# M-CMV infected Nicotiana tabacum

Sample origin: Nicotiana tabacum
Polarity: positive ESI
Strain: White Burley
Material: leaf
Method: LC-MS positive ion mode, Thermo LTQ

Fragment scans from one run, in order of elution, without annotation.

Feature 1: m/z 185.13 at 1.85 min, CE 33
133.87 100
166.97 8

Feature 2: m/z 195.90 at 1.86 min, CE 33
163.09 12
163.82 100
177.05 4
178.02 4
178.96 6
181.95 5

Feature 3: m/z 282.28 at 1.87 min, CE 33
150.05 100
151.15 8

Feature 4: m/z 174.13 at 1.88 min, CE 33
126.20 14
127.08 68
128.03 100
156.02 5
157.07 5

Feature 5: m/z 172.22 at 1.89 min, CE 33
123.94 7
125.00 39
126.05 100
126.97 93
155.02 6
156.02 4

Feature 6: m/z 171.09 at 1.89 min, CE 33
124.07 31
124.95 100
125.99 47
154.05 5

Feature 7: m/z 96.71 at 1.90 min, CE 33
95.82 75
96.87 100

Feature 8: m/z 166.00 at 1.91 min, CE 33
119.96 100

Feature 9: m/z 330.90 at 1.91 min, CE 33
119.96 9
166.11 100

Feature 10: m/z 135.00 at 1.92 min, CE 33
89.01 100
135.05 38

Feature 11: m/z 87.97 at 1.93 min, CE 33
86.97 6
87.91 100

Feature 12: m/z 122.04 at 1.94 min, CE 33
104.92 100
121.96 24

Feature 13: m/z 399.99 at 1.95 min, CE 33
121.87 100
279.17 29

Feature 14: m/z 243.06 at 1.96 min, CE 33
104.88 5
122.01 100

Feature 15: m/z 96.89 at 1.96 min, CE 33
95.92 78
96.94 100

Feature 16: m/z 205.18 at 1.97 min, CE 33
121.49 6
122.12 43
149.00 9
169.00 8
170.10 26
186.05 37
187.03 100
187.96 6

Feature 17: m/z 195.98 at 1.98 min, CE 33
163.88 100

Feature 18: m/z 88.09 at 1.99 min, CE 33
86.84 5
87.87 100

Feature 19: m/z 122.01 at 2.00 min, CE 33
104.96 100
121.96 27

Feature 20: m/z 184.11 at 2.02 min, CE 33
124.01 21
166.99 100

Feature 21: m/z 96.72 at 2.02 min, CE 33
54.98 1
96.84 100

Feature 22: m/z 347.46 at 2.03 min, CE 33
169.01 9
329.19 100
330.26 20

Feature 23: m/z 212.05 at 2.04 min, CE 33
193.90 5
195.09 100

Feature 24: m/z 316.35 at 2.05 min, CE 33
176.03 12
216.15 100
217.16 10
260.10 5

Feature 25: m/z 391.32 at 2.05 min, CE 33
148.93 35
162.02 18
163.02 6
166.87 10
170.11 5
188.18 10
219.18 100
220.23 13
279.08 11
373.37 4

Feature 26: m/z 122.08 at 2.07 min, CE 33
104.94 100
121.93 31

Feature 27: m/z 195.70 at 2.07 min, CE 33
163.15 15
163.94 100
177.18 5
178.07 7
181.78 5

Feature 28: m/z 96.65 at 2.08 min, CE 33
68.93 1
96.89 100

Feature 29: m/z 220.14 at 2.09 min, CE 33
89.82 35
184.00 25
202.14 100

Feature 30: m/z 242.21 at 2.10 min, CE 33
111.86 37
152.90 42
224.12 100
225.09 11

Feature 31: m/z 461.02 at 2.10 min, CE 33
242.12 100

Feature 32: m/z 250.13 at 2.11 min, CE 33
83.91 100

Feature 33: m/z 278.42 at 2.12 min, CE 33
80.80 10
82.87 5
149.03 88
204.83 100
223.04 6

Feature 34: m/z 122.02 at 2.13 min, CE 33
104.96 100
121.93 35

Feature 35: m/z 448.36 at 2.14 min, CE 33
259.11 100
260.24 14
277.29 11
284.24 41
285.15 8
301.17 74
302.18 33
319.28 36
388.16 10
406.34 54
407.30 10
413.37 5
430.26 64
431.32 25

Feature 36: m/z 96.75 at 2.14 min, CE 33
95.83 83
96.88 100

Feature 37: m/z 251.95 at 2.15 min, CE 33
235.03 100

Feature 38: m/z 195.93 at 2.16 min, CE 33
163.20 15
163.90 100
178.04 6
181.82 5

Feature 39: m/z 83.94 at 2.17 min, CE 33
82.94 2
83.86 100

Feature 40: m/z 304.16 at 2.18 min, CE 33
199.02 16
286.84 100

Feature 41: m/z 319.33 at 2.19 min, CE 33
277.22 100
278.12 15
284.15 49
285.16 7
301.26 19
302.22 42
303.30 7

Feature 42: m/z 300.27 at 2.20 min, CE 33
123.04 7
143.00 6
193.04 91
193.73 21
202.05 7
216.11 11
230.33 14
234.24 14
250.11 100
250.87 23
272.28 20

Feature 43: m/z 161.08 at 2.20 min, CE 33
144.03 100

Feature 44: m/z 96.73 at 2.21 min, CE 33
95.81 76
96.88 100

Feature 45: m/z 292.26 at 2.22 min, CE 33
230.21 100
231.14 14
274.30 19

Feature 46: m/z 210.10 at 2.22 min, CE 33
191.09 31
192.05 100
193.08 46

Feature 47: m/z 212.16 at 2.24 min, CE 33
192.14 27
193.16 100
194.06 44
195.10 6

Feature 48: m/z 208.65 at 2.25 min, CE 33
190.00 22
191.07 100
192.08 78

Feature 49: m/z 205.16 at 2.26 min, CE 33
188.09 100

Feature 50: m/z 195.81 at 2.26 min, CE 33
163.17 14
164.04 100
178.02 4
181.57 7

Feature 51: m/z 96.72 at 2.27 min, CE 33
68.89 1
96.86 100

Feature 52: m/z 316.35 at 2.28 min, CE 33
101.95 100
103.02 5
123.03 25
184.20 7

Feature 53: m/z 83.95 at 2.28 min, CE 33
83.83 100

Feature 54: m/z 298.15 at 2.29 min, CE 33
136.02 100
163.04 7
166.02 8

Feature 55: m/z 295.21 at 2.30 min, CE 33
123.07 4
193.25 12
223.54 93
224.35 5
232.82 6
250.38 16
251.19 11
261.64 43
276.48 21
277.14 100

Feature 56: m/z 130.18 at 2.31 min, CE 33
74.03 3
130.11 100

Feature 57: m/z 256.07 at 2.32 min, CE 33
237.16 5
239.17 100

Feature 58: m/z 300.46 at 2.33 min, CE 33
102.01 6
123.03 6
193.32 100
216.13 16
234.41 11

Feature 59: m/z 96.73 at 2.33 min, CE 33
95.94 68
96.81 100

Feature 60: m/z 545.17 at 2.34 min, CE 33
330.06 76
348.08 40
366.18 100
492.03 14
528.03 63

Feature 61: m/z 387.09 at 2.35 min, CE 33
173.98 18
190.09 34
351.81 100
370.19 4

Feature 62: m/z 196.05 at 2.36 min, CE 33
162.95 5
163.87 100

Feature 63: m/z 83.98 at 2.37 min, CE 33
82.94 3
83.89 100

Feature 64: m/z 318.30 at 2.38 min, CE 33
179.00 5
180.16 6
187.11 15
204.96 71
229.07 31
246.58 6
247.19 49
264.95 100
282.82 5
300.42 13
301.06 63

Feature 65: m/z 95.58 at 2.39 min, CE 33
94.89 63
95.94 100

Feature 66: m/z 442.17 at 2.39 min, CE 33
163.00 18
202.19 4
216.06 29
234.33 10
291.48 6
334.84 100
335.48 44

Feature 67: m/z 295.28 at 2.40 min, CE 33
122.03 7
123.11 6
164.06 5
193.19 20
193.90 5
223.61 100
224.31 6
232.96 5
250.36 18
251.01 15
277.13 4

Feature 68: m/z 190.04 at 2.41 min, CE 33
172.93 100

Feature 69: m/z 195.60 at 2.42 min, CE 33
162.84 16
163.80 100
177.09 5
178.09 5
181.95 4

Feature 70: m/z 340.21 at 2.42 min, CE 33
178.00 12
207.09 100

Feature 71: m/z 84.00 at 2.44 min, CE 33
83.00 3
83.91 100

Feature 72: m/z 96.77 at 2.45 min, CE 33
95.80 79
96.89 100

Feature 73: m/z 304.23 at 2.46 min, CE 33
199.08 19
286.88 100

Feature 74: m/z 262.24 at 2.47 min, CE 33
244.26 100
245.22 13

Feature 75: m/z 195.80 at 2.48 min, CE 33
162.97 9
163.88 100

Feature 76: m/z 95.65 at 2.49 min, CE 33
94.89 69
95.94 100

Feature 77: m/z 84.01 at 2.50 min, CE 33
55.01 1
83.84 100

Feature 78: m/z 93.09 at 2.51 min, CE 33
56.63 3
60.74 41
74.94 6
92.95 100

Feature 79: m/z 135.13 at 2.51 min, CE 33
88.95 100
135.09 45

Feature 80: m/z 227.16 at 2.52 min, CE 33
113.94 100

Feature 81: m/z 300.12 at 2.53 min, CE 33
283.29 100

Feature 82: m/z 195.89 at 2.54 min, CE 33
163.89 100
181.69 5

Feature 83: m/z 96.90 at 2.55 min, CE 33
95.86 79
96.78 100

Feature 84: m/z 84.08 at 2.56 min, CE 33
83.11 4
83.88 100

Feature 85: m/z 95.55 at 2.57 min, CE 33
94.93 63
95.86 100

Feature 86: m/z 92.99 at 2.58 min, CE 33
60.75 23
73.88 1
74.98 5
93.02 100

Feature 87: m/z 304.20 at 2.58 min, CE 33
199.12 14
286.86 100

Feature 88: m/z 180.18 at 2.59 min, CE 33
132.14 15
133.04 55
134.09 65
134.99 17
147.94 7
151.02 4
161.02 10
162.13 11
163.06 100

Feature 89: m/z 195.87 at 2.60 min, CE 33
163.26 17
163.99 100
178.04 4
181.56 6

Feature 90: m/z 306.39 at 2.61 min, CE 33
244.20 100
245.22 13
288.21 18

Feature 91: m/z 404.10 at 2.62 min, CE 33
207.10 20
225.08 100
